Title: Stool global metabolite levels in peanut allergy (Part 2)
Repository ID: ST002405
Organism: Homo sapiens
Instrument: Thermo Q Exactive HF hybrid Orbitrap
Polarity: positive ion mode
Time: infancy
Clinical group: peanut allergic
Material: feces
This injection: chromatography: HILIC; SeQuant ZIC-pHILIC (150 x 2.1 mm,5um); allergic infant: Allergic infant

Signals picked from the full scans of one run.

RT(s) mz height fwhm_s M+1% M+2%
764 346.2075 4.0e5 16 9 -
764 171.1496 2.2e5 172 - -
764 146.9808 1.9e5 80 - -
764 368.1926 1.3e5 13 19 -
764 368.1888 1.2e5 14 21 -
766 223.0930 3.6e5 10 5 -
766 234.0779 2.8e5 19 6 -
766 214.0911 1.4e5 30 - -
766 88.0764 1.2e5 21 - -
766 158.1546 1.1e5 19 - -
767 144.9826 5.7e5 114 - -
768 175.0832 1.2e5 11 - -
768 365.1039 1.1e5 26 - -
769 180.0871 5.1e5 24 5 -
769 74.0609 2.2e5 41 - -
772 657.2232 3.8e5 29 - -
772 234.0777 2.3e5 15 - -
772 223.0933 1.7e5 5 - -
773 241.0321 1.5e5 15 - -
773 249.0465 1.4e5 14 - -
773 241.0305 1.1e5 16 - -
775 652.2676 3.2e5 35 26 10
776 249.0444 1.1e5 15 - -
779 224.1133 7.1e5 27 - -
779 213.0988 3.7e5 80 - -
779 106.0869 3.0e5 22 - -
780 236.1842 3.3e5 66 - -
780 180.0449 3.2e5 147 - -
780 300.3415 1.7e5 12 - -
780 88.0764 1.4e5 77 - -
780 130.0868 1.2e5 56 - -
785 146.1181 2.2e5 24 - -
786 171.1132 5.9e5 148 - -
786 175.1447 1.6e5 18 - -
787 218.1506 2.3e5 12 - -
787 234.1455 1.4e5 13 - -
789 135.1020 4.0e5 89 4 -
789 152.1287 1.3e5 66 - -
790 186.0767 2.9e5 19 - -
790 300.3390 1.4e5 5 - -
791 214.0913 1.6e5 29 9 -
791 366.1381 1.4e5 27 11 -
792 189.1602 1.6e5 19 - -
794 512.1973 3.2e5 22 19 4
795 245.0665 1.3e5 12 - -
796 245.0650 1.1e5 16 - -
798 209.0451 2.0e5 14 6 -
798 366.1413 1.1e5 29 - -
799 275.1718 6.7e5 11 6 -
799 715.2474 2.5e5 34 - -
799 130.1344 1.8e5 23 - -
799 304.1629 1.5e5 13 11 -
800 116.1075 3.1e5 18 - -
800 304.1603 1.3e5 14 13 -
803 300.3425 1.3e5 12 - -
804 81.0535 1.4e5 111 - -
805 266.0700 3.7e5 16 9 -
807 266.0695 6.4e5 11 5 2
807 244.0786 1.6e5 13 8 -
810 219.1343 5.0e5 12 4 -
810 103.1236 2.7e5 80 - -
811 223.0754 1.3e5 14 - -
811 244.0802 1.2e5 17 11 -
811 204.1352 1.2e5 10 - -
813 234.0773 4.2e5 33 6 4
813 214.0907 1.3e5 29 - -
815 178.1441 5.2e5 23 6 -
815 237.0905 4.6e5 9 - -
815 97.9920 3.9e5 76 - -
818 466.2167 1.4e5 16 15 -
818 105.0430 1.2e5 125 - -
818 137.9844 1.0e5 19 - -
820 466.2128 1.3e5 15 16 -
821 118.0657 1.2e5 17 - -
822 933.3166 3.2e5 24 - -
822 928.3610 1.6e5 19 52 16
822 152.1287 1.5e5 24 - -
822 749.2815 1.3e5 23 31 13
822 122.1209 1.2e5 10 11 -
824 771.2637 2.1e5 25 31 13
824 116.1187 1.3e5 17 - -
824 159.1853 1.1e5 8 - -
824 295.1485 1.0e5 31 - -
825 142.0979 5.5e5 24 - -
825 319.1597 1.5e5 14 13 -
825 319.1628 1.3e5 14 16 -
825 291.1312 1.2e5 13 - -
826 150.0918 5.1e5 39 - -
826 122.0730 1.2e5 10 - -
826 934.3196 1.2e5 22 36 -
826 291.1283 1.2e5 13 - -
829 146.0968 6.6e5 49 7 8
829 287.1450 3.4e5 14 8 -
829 159.1127 1.9e5 13 - -
829 246.1822 1.9e5 23 12 -
829 309.1266 1.5e5 17 - -
829 118.0656 1.3e5 9 - -
829 557.7095 1.2e5 11 39 -
830 287.1469 3.7e5 14 7 -
830 158.1295 2.0e5 23 - -
830 246.1802 1.6e5 23 14 -
830 309.1294 1.1e5 13 - -
831 142.1231 3.9e5 22 - -
831 527.1564 1.2e5 43 20 -
832 86.0971 7.1e5 45 3 -
832 319.1145 3.5e5 14 13 -
832 659.2517 1.4e5 16 59 -
836 319.1126 3.7e5 13 11 -
836 159.1853 1.9e5 14 - -
836 122.1211 1.3e5 15 - -
838 163.1332 1.9e5 81 - -
838 146.9808 1.7e5 10 - -
838 160.1468 1.5e5 22 - -
838 116.1189 1.0e5 13 - -
839 243.0727 6.9e5 11 4 -
839 234.0775 3.0e5 16 - -
839 161.1287 2.2e5 43 - -
839 300.3382 1.7e5 9 - -
840 668.2627 4.5e5 22 27 7
840 300.3412 2.5e5 7 - -
840 122.1218 1.1e5 7 - -
842 277.1034 5.7e5 13 9 -
843 128.9539 2.5e5 80 - -
846 100.0763 2.1e5 78 - -
848 337.1725 5.1e5 10 8 -
848 234.0775 3.3e5 20 - -
848 213.0987 2.9e5 47 - -
850 337.1712 4.8e5 16 8 -
850 236.1844 3.2e5 61 5 -
852 88.0764 1.2e5 71 - -
856 236.1835 3.4e5 57 - -
856 234.0776 3.1e5 16 - -
859 204.0871 5.0e5 52 - -
859 214.0916 1.3e5 33 - -
860 72.0816 1.8e5 7 - -
860 309.1669 1.7e5 21 11 -
862 300.3406 1.4e5 5 - -
864 145.1021 2.7e5 8 - -
864 146.9805 2.6e5 69 - -
864 209.1398 1.8e5 14 17 -
864 309.1641 1.5e5 20 16 -
864 137.9843 1.4e5 48 - -
865 300.3425 1.3e5 5 - -
865 209.1388 1.3e5 14 24 -
865 145.1642 1.2e5 6 - -
871 145.1646 3.7e5 5 - -
871 144.9830 3.3e5 24 - -
871 145.1012 3.2e5 6 12 -
871 537.7115 2.1e5 20 39 -
872 537.7165 1.7e5 23 49 -
874 360.1483 1.7e5 23 18 -
875 145.1655 4.5e5 5 9 -
877 97.9920 4.5e5 65 - -
878 129.1108 3.4e5 26 - -
878 360.1515 2.0e5 21 16 -
878 152.1285 1.5e5 43 - -
879 72.0816 2.9e5 19 - -
879 226.1550 2.1e5 18 13 -
879 445.0608 1.6e5 20 8 -
879 441.1123 1.5e5 25 24 -
879 277.1019 1.4e5 14 9 -
879 214.0909 1.3e5 82 - -
880 277.1042 1.1e5 12 11 -
882 204.0871 3.3e5 25 - -
882 226.1557 1.6e5 16 17 -
883 276.1543 2.2e5 15 14 -
883 248.0774 2.0e5 11 6 -
883 248.0755 1.8e5 17 6 -
884 234.0779 3.0e5 25 8 -
884 213.0987 2.4e5 25 - -
884 72.0816 2.2e5 11 - -
884 276.1565 2.1e5 16 6 -
884 137.9839 1.7e5 29 - -
884 103.1236 1.5e5 15 - -
884 167.1159 1.1e5 15 - -
888 175.1445 1.5e5 17 - -
889 145.1643 4.1e5 6 - -
892 142.9390 2.4e5 7 - -
892 813.8208 1.9e5 24 - -
892 214.0917 1.5e5 19 - -
893 76.0401 1.6e5 10 - -
894 90.0920 1.7e5 25 - -
894 120.0660 1.3e5 10 - -
894 327.0067 1.1e5 11 - -
894 168.0296 1.1e5 4 - -
894 186.0765 1.1e5 14 - -
897 204.0878 2.2e5 11 - -
897 213.0994 2.0e5 22 - -
897 814.3244 1.3e5 28 - -
898 152.1282 2.3e5 32 - -
898 300.3398 2.0e5 25 - -
899 145.0699 2.1e5 10 - -
899 234.0601 1.7e5 9 - -
899 234.0618 1.6e5 10 - -
899 145.0988 1.4e5 22 - -
899 164.9209 1.2e5 24 - -
899 257.9332 1.1e5 6 - -
899 140.0213 1.0e5 19 - -
902 144.7193 4.0e5 34 - -
902 145.1516 3.7e5 15 - -
902 145.5498 3.4e5 23 - -
902 142.9390 3.1e5 14 - -
902 87.1005 1.9e5 14 - -
902 150.0551 1.9e5 73 - -
902 101.1080 1.9e5 23 - -
903 145.1158 2.8e5 9 - -
905 135.1020 3.9e5 55 - -
905 205.1555 2.5e5 19 12 -
905 163.1332 2.0e5 26 - -
905 145.5484 1.9e5 19 - -
905 159.1495 1.6e5 19 - -
905 72.0449 1.3e5 18 - -
905 189.1237 1.1e5 8 - -
905 169.0975 1.1e5 40 - -
906 289.2611 5.1e5 15 24 -
906 205.1547 3.5e5 17 9 -
906 300.3426 2.6e5 9 - -
906 354.2868 1.2e5 22 - -
907 215.0157 4.0e5 18 - -
908 289.2587 5.1e5 13 24 -
908 144.7525 2.2e5 10 - -
910 103.1236 3.0e5 31 - -
910 180.0451 2.1e5 7 - -
910 145.5167 2.0e5 18 - -
910 202.2279 1.1e5 5 - -
910 141.1026 1.0e5 14 - -
911 215.0170 4.8e5 15 - -
911 144.7522 1.9e5 28 - -
911 144.7209 1.9e5 22 - -
912 148.0608 1.5e5 21 - -
913 167.1159 3.5e5 20 - -
913 236.1847 3.0e5 73 - -
913 145.0707 2.3e5 8 - -
913 171.1496 2.0e5 20 - -
913 137.9842 1.9e5 18 - -
913 92.0711 1.8e5 7 - -
915 234.0762 3.9e5 37 - -
915 156.0773 3.1e5 24 - -
915 210.0612 1.2e5 18 - -
915 173.1652 1.2e5 8 - -
915 105.0431 1.1e5 7 - -
916 122.0969 4.2e5 21 - -
916 199.0221 2.9e5 12 - -
916 152.1285 1.9e5 23 - -
916 145.1517 1.9e5 7 - -
916 221.0041 1.4e5 16 - -
916 214.0917 1.2e5 29 - -
917 106.0692 1.3e5 32 - -
917 813.8241 1.0e5 17 85 -
918 199.0209 2.5e5 10 - -
918 89.0716 2.0e5 15 - -
918 173.1652 1.3e5 7 - -
918 136.0972 1.2e5 7 - -
918 89.0425 1.0e5 20 - -
920 72.0815 1.6e5 21 - -
920 166.0865 1.1e5 20 - -
920 182.0243 1.0e5 7 - -
921 221.0022 1.5e5 12 - -
922 375.2222 5.8e5 16 15 -
922 188.6175 3.3e5 13 - -
923 375.2251 4.2e5 15 20 -
923 131.0909 3.7e5 5 - -
923 105.0429 1.2e5 21 - -
924 104.0712 7.3e5 16 2 -
924 260.1980 4.6e5 20 16 -
924 180.0452 2.0e5 14 - -
924 74.0608 1.3e5 23 - -
926 260.1960 4.6e5 17 16 -
926 161.1288 1.3e5 20 - -
926 166.0868 1.2e5 11 - -
926 126.1031 1.2e5 9 - -
927 131.1445 4.3e5 10 - -
927 145.1665 2.4e5 7 - -
927 188.6180 2.1e5 5 24 -
927 173.1656 1.2e5 7 - -
928 144.9829 3.7e5 10 - -
928 146.9805 2.2e5 27 - -
928 213.0993 1.8e5 17 - -
929 105.0706 1.1e5 14 - -
931 103.1237 1.6e5 14 - -
933 300.3400 3.7e5 7 - -
933 122.0970 1.9e5 8 - -
933 624.2100 1.8e5 18 - -
933 171.1498 1.6e5 28 - -
935 86.0971 4.0e5 15 - -
935 104.1262 2.7e5 9 - -
936 92.0713 4.2e5 11 - -
936 131.1353 2.4e5 7 - -
936 131.4741 2.3e5 12 - -
936 126.1030 1.8e5 11 - -
936 613.2187 1.0e5 17 - -
938 146.9807 1.9e5 24 - -
938 118.1059 1.4e5 11 - -
939 104.0879 5.8e5 5 - -
939 611.2416 3.7e5 26 37 -
939 126.1031 1.4e5 9 - -
939 164.0923 1.1e5 9 - -
939 88.0765 1.1e5 32 - -
940 114.1141 4.3e5 20 - -
941 104.1272 7.6e5 4 - -
941 206.1512 1.9e5 11 - -
941 89.1080 1.6e5 8 - -
941 171.1135 1.6e5 21 - -
941 100.1126 1.2e5 13 - -
943 624.7102 1.8e5 8 - -
943 611.7481 1.7e5 15 - -
943 77.8156 1.2e5 10 - -
943 130.8710 1.1e5 24 - -
943 114.1046 1.1e5 13 - -
944 114.0696 4.9e5 27 - -
945 131.1333 6.8e5 13 - -
945 175.1077 2.3e5 20 - -
945 163.1332 1.9e5 7 - -
945 115.0888 1.6e5 26 - -
945 104.0690 1.4e5 13 - -
945 86.3594 1.2e5 8 - -
947 610.7407 7.1e5 24 58 -
947 153.1003 7.0e5 29 - -
947 130.7623 5.8e5 17 - -
947 105.1046 3.6e5 20 - -
947 137.9841 2.4e5 37 - -
947 88.0763 1.5e5 33 - -
948 131.4751 4.8e5 25 - -
948 121.7818 1.2e5 5 - -
950 114.0702 4.5e5 9 - -
950 130.7906 3.6e5 16 - -
950 131.4470 3.1e5 16 - -
950 175.1085 2.4e5 9 - -
950 92.0713 2.1e5 9 - -
950 96.9579 1.4e5 17 - -
950 86.3639 1.4e5 10 - -
951 261.2298 5.6e5 20 - -
951 610.7455 4.4e5 8 - -
951 206.1516 2.2e5 16 - -
951 103.8558 1.5e5 12 - -
951 107.8759 1.1e5 15 - -
951 131.5738 1.0e5 11 - -
952 309.1643 4.8e5 55 - -
952 261.2272 4.3e5 21 - -
952 75.1005 3.6e5 12 - -
952 130.6547 1.4e5 26 - -
952 166.0867 1.3e5 24 - -
952 131.3248 1.2e5 13 - -
952 102.0344 1.2e5 12 - -
953 90.0557 3.5e5 6 - -
953 130.7635 2.8e5 6 - -
953 236.1837 2.7e5 41 - -
953 104.0714 2.2e5 10 - -
953 251.1675 1.2e5 25 - -
955 300.3420 6.7e5 11 - -
955 131.1719 4.3e5 13 - -
955 206.1529 3.0e5 15 - -
955 104.1187 1.6e5 14 - -
955 107.8789 1.1e5 17 - -
955 96.2228 1.1e5 13 - -
955 86.3612 1.0e5 8 - -
956 131.1338 5.6e5 13 - -
956 131.4756 4.0e5 9 - -
956 104.3601 1.4e5 25 - -
956 104.0961 1.3e5 6 - -
957 131.1760 1.4e5 13 - -
957 105.0705 1.1e5 10 - -
959 180.0448 2.0e5 9 - -
960 331.1490 2.8e5 46 - -
961 105.1046 1.7e5 9 - -
961 132.1494 1.4e5 10 - -
962 130.7906 1.8e5 7 - -
962 354.2834 1.2e5 22 - -
962 163.1335 1.1e5 23 - -
963 146.1373 2.0e5 23 - -
963 104.0886 1.3e5 9 - -
963 162.9289 1.1e5 6 - -
963 214.0899 1.0e5 13 - -
965 161.1284 1.5e5 10 - -
965 168.9465 1.3e5 19 - -
966 202.9208 1.1e5 40 - -
968 137.9844 3.1e5 10 - -
968 148.0610 2.0e5 8 - -
968 161.1291 1.4e5 13 - -
968 164.0922 1.3e5 5 - -
970 265.1107 4.9e5 8 - -
970 309.1668 4.3e5 49 - -
970 331.1460 3.1e5 42 - -
970 213.0986 1.6e5 30 - -
970 122.0969 1.3e5 24 - -
971 171.1133 1.9e5 14 - -
971 156.0772 1.4e5 33 - -
978 131.1447 3.0e5 5 - -
980 171.1498 1.5e5 39 - -
980 156.0774 1.2e5 27 - -
981 236.1834 2.7e5 124 - -
981 180.0449 1.7e5 19 - -
983 86.0971 3.4e5 28 5 -
983 213.0985 1.8e5 40 - -
984 131.0911 2.4e5 10 - -
986 162.9296 1.5e5 41 - -
988 104.0713 6.6e5 49 - -
988 137.9844 5.0e5 47 - -
989 234.0776 6.4e5 40 - -
989 86.0972 3.4e5 37 - -
